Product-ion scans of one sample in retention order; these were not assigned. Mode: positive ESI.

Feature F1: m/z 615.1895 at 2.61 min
moz:519.9931 | intensity:23
moz:416.8930 | intensity:21
moz:404.1262 | intensity:21
moz:386.9187 | intensity:20
moz:338.1068 | intensity:297
moz:337.1054 | intensity:1000
moz:302.0816 | intensity:21
moz:301.0718 | intensity:218

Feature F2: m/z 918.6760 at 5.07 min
moz:881.5319 | intensity:191
moz:809.4556 | intensity:124
moz:753.4440 | intensity:151
moz:725.4523 | intensity:157
moz:698.3458 | intensity:150
moz:697.3703 | intensity:193
moz:691.3821 | intensity:165
moz:663.4029 | intensity:128
moz:640.3676 | intensity:140
moz:624.3732 | intensity:183
moz:598.3001 | intensity:183
moz:583.8382 | intensity:166
moz:527.3148 | intensity:141
moz:519.2850 | intensity:179
moz:478.2898 | intensity:177
moz:470.2423 | intensity:194
moz:453.2410 | intensity:228
moz:381.2477 | intensity:124
moz:324.2233 | intensity:138
moz:323.1731 | intensity:277
moz:298.1805 | intensity:128
moz:280.1619 | intensity:133
moz:266.1512 | intensity:163
moz:257.1227 | intensity:213
moz:227.1136 | intensity:159
moz:226.1508 | intensity:125
moz:226.1185 | intensity:1000
moz:217.1331 | intensity:146
moz:211.1432 | intensity:740
moz:207.0894 | intensity:156
moz:197.1265 | intensity:124
moz:183.1496 | intensity:406
moz:169.1328 | intensity:241
moz:167.0800 | intensity:131
moz:129.1031 | intensity:123
moz:91.0581 | intensity:126

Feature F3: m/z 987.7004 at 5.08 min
moz:970.5693 | intensity:166
moz:955.5530 | intensity:169
moz:927.8433 | intensity:168
moz:893.9863 | intensity:161
moz:850.4530 | intensity:155
moz:697.3691 | intensity:158
moz:641.3904 | intensity:148
moz:640.8831 | intensity:252
moz:640.3785 | intensity:162
moz:625.3772 | intensity:220
moz:624.3768 | intensity:207
moz:533.3059 | intensity:152
moz:512.3054 | intensity:149
moz:511.2958 | intensity:200
moz:507.2925 | intensity:187
moz:507.2306 | intensity:201
moz:474.2979 | intensity:158
moz:454.2523 | intensity:165
moz:453.2468 | intensity:221
moz:436.2521 | intensity:288
moz:408.2621 | intensity:177
moz:408.2242 | intensity:154
moz:354.1731 | intensity:292
moz:339.2064 | intensity:177
moz:323.1745 | intensity:208
moz:257.1263 | intensity:193
moz:245.1260 | intensity:210
moz:230.1100 | intensity:163
moz:226.1199 | intensity:1000
moz:211.1458 | intensity:604
moz:198.1264 | intensity:244
moz:183.1496 | intensity:518
moz:169.1334 | intensity:224
moz:136.0715 | intensity:150
moz:115.0850 | intensity:307
moz:101.0716 | intensity:315

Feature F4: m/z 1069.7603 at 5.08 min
moz:1015.8323 | intensity:249
moz:889.5397 | intensity:152
moz:862.4726 | intensity:157
moz:812.4278 | intensity:172
moz:721.4388 | intensity:181
moz:668.3846 | intensity:164
moz:640.8868 | intensity:214
moz:640.3849 | intensity:298
moz:625.3723 | intensity:157
moz:624.3811 | intensity:204
moz:598.3005 | intensity:428
moz:511.2867 | intensity:234
moz:507.2226 | intensity:316
moz:487.2841 | intensity:185
moz:483.3009 | intensity:149
moz:470.2444 | intensity:228
moz:453.2468 | intensity:194
moz:448.2308 | intensity:161
moz:436.2551 | intensity:358
moz:408.2566 | intensity:240
moz:354.1778 | intensity:406
moz:339.2018 | intensity:182
moz:327.1677 | intensity:274
moz:324.1755 | intensity:172
moz:323.1683 | intensity:245
moz:309.1537 | intensity:176
moz:257.1228 | intensity:181
moz:227.1230 | intensity:289
moz:226.1203 | intensity:1000
moz:217.1326 | intensity:154
moz:211.1452 | intensity:778
moz:199.1053 | intensity:150
moz:198.1229 | intensity:303
moz:183.1511 | intensity:519
moz:169.0980 | intensity:185
moz:101.0710 | intensity:182

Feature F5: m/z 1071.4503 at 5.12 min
moz:1060.6279 | intensity:171
moz:1059.6376 | intensity:167
moz:946.5392 | intensity:162
moz:903.0167 | intensity:180
moz:753.4444 | intensity:217
moz:697.3698 | intensity:198
moz:640.8741 | intensity:230
moz:640.3734 | intensity:315
moz:624.3704 | intensity:437
moz:598.3043 | intensity:159
moz:578.3007 | intensity:184
moz:566.3181 | intensity:169
moz:533.3109 | intensity:212
moz:511.2834 | intensity:214
moz:507.2317 | intensity:163
moz:485.2817 | intensity:163
moz:484.7986 | intensity:163
moz:453.2419 | intensity:221
moz:444.2327 | intensity:159
moz:436.2558 | intensity:272
moz:408.2307 | intensity:189
moz:325.1878 | intensity:227
moz:324.1719 | intensity:238
moz:323.1725 | intensity:432
moz:309.1578 | intensity:246
moz:227.1214 | intensity:335
moz:226.1528 | intensity:181
moz:226.1199 | intensity:1000
moz:217.1315 | intensity:208
moz:211.1443 | intensity:863
moz:197.1284 | intensity:170
moz:183.1502 | intensity:292
moz:181.0952 | intensity:162
moz:159.0909 | intensity:226
moz:110.0680 | intensity:170
moz:86.0989 | intensity:170

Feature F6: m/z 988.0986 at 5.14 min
moz:961.5819 | intensity:140
moz:923.4999 | intensity:166
moz:922.5111 | intensity:163
moz:697.3597 | intensity:223
moz:640.3779 | intensity:202
moz:624.3646 | intensity:203
moz:607.3658 | intensity:145
moz:598.2930 | intensity:220
moz:584.3336 | intensity:142
moz:533.3119 | intensity:159
moz:511.2899 | intensity:403
moz:507.2238 | intensity:210
moz:493.2735 | intensity:165
moz:470.2539 | intensity:154
moz:437.2231 | intensity:140
moz:436.2528 | intensity:389
moz:414.2336 | intensity:155
moz:410.2328 | intensity:195
moz:355.1805 | intensity:186
moz:354.1758 | intensity:223
moz:327.1660 | intensity:291
moz:325.1927 | intensity:278
moz:323.1707 | intensity:273
moz:233.1269 | intensity:176
moz:228.1145 | intensity:139
moz:227.1221 | intensity:195
moz:226.1183 | intensity:1000
moz:217.1332 | intensity:170
moz:215.1534 | intensity:155
moz:211.1443 | intensity:423
moz:209.0955 | intensity:146
moz:198.1257 | intensity:320
moz:195.1131 | intensity:145
moz:183.1478 | intensity:702
moz:110.0717 | intensity:273
moz:101.0723 | intensity:210

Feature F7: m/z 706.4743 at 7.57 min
moz:706.4791 | intensity:124
moz:657.3681 | intensity:63
moz:650.5805 | intensity:52
moz:646.0242 | intensity:50
moz:612.2192 | intensity:62
moz:546.7681 | intensity:48
moz:484.7849 | intensity:68
moz:443.2589 | intensity:50
moz:365.1448 | intensity:52
moz:345.0212 | intensity:50
moz:291.2274 | intensity:221
moz:262.9814 | intensity:56
moz:248.2112 | intensity:55
moz:247.2025 | intensity:316
moz:205.1099 | intensity:59
moz:185.0827 | intensity:63
moz:184.0746 | intensity:1000
moz:183.1656 | intensity:64
moz:180.9583 | intensity:51
moz:133.1419 | intensity:50
moz:133.0864 | intensity:71
moz:132.0735 | intensity:63
moz:125.0041 | intensity:58
moz:121.0638 | intensity:70
moz:116.9725 | intensity:68
moz:98.9829 | intensity:73

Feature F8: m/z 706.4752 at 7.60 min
moz:653.0063 | intensity:38
moz:639.5276 | intensity:49
moz:627.7520 | intensity:40
moz:570.0370 | intensity:50
moz:537.6740 | intensity:49
moz:485.7104 | intensity:44
moz:448.1788 | intensity:39
moz:390.0552 | intensity:60
moz:370.1602 | intensity:60
moz:365.7686 | intensity:43
moz:365.1072 | intensity:41
moz:357.8258 | intensity:43
moz:335.2530 | intensity:40
moz:319.9996 | intensity:48
moz:310.0514 | intensity:38
moz:291.2329 | intensity:71
moz:289.2639 | intensity:39
moz:284.9075 | intensity:38
moz:255.1571 | intensity:58
moz:247.2111 | intensity:48
moz:217.1882 | intensity:49
moz:205.1100 | intensity:61
moz:196.0031 | intensity:40
moz:184.1144 | intensity:57
moz:184.0735 | intensity:1000
moz:165.0896 | intensity:116
moz:161.0757 | intensity:40

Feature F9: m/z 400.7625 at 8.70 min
moz:371.2616 | intensity:66
moz:319.1998 | intensity:82
moz:310.9856 | intensity:65
moz:299.1151 | intensity:61
moz:295.1718 | intensity:61
moz:265.2807 | intensity:74
moz:264.2764 | intensity:55
moz:264.1345 | intensity:85
moz:260.0124 | intensity:55
moz:254.9170 | intensity:68
moz:243.9350 | intensity:70
moz:240.0293 | intensity:67
moz:239.9973 | intensity:59
moz:234.9528 | intensity:113
moz:232.0667 | intensity:67
moz:226.0441 | intensity:119
moz:215.0179 | intensity:79
moz:214.9901 | intensity:64
moz:214.0368 | intensity:81
moz:211.0695 | intensity:66
moz:209.0947 | intensity:68
moz:201.0535 | intensity:68
moz:200.9850 | intensity:85
moz:189.0031 | intensity:61
moz:186.0127 | intensity:63
moz:185.0870 | intensity:74
moz:184.0731 | intensity:1000
moz:184.0196 | intensity:83
moz:183.0317 | intensity:61
moz:168.9763 | intensity:60
moz:161.9706 | intensity:64
moz:155.0053 | intensity:62
moz:154.0323 | intensity:56
moz:135.0177 | intensity:64
moz:121.0985 | intensity:55
moz:93.0664 | intensity:76

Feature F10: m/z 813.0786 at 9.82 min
moz:795.5669 | intensity:62
moz:737.5114 | intensity:105
moz:679.4854 | intensity:82
moz:651.5556 | intensity:41
moz:632.5740 | intensity:37
moz:631.5828 | intensity:40
moz:621.4246 | intensity:52
moz:563.3775 | intensity:163
moz:505.3399 | intensity:104
moz:503.3232 | intensity:48
moz:493.4352 | intensity:36
moz:447.2917 | intensity:134
moz:445.2878 | intensity:56
moz:429.2844 | intensity:37
moz:411.2761 | intensity:49
moz:390.2573 | intensity:69
moz:389.2565 | intensity:84
moz:332.2169 | intensity:38
moz:331.2109 | intensity:57
moz:313.1994 | intensity:48
moz:291.2180 | intensity:51
moz:233.1712 | intensity:41
moz:231.1552 | intensity:51
moz:224.1737 | intensity:46
moz:197.1145 | intensity:46
moz:186.1239 | intensity:39
moz:184.0743 | intensity:1000
moz:177.1179 | intensity:37
moz:176.1406 | intensity:36
moz:175.1341 | intensity:60
moz:164.0085 | intensity:42
moz:137.1116 | intensity:58
moz:131.0847 | intensity:37
moz:124.9978 | intensity:83
moz:117.0904 | intensity:105
moz:101.0954 | intensity:50

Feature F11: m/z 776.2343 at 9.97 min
moz:504.1142 | intensity:45
moz:445.1151 | intensity:68
moz:431.0884 | intensity:89
moz:430.0866 | intensity:131
moz:429.0902 | intensity:180
moz:415.0392 | intensity:37
moz:387.2877 | intensity:53
moz:374.0841 | intensity:76
moz:373.0840 | intensity:107
moz:372.1048 | intensity:99
moz:371.1043 | intensity:384
moz:361.0250 | intensity:63
moz:360.0318 | intensity:114
moz:359.0271 | intensity:419
moz:358.0702 | intensity:53
moz:357.0706 | intensity:185
moz:356.0711 | intensity:387
moz:355.0716 | intensity:1000
moz:342.0176 | intensity:53
moz:341.0182 | intensity:144
moz:304.0134 | intensity:36
moz:303.0207 | intensity:72
moz:301.0578 | intensity:107
moz:300.0631 | intensity:184
moz:299.0626 | intensity:492
moz:297.0841 | intensity:70
moz:286.0117 | intensity:41
moz:285.0111 | intensity:297
moz:281.0540 | intensity:202
moz:267.0052 | intensity:43
moz:225.0446 | intensity:154
moz:223.0655 | intensity:379
moz:168.0610 | intensity:51
moz:167.0552 | intensity:187
moz:149.0448 | intensity:66
moz:147.0645 | intensity:41

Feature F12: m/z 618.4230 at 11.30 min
moz:618.4176 | intensity:362
moz:558.0217 | intensity:688
moz:540.0153 | intensity:1000
moz:498.0017 | intensity:301
moz:477.9897 | intensity:750
moz:476.0003 | intensity:355
moz:314.9659 | intensity:348
moz:310.9420 | intensity:297
moz:286.9696 | intensity:409
moz:247.2029 | intensity:395
moz:197.0296 | intensity:373
moz:165.1602 | intensity:297

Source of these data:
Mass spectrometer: maXis
Method: positive ESI, C18 RP-UPLC, maXis Impact, methanol blank
Run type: blank
MassIVE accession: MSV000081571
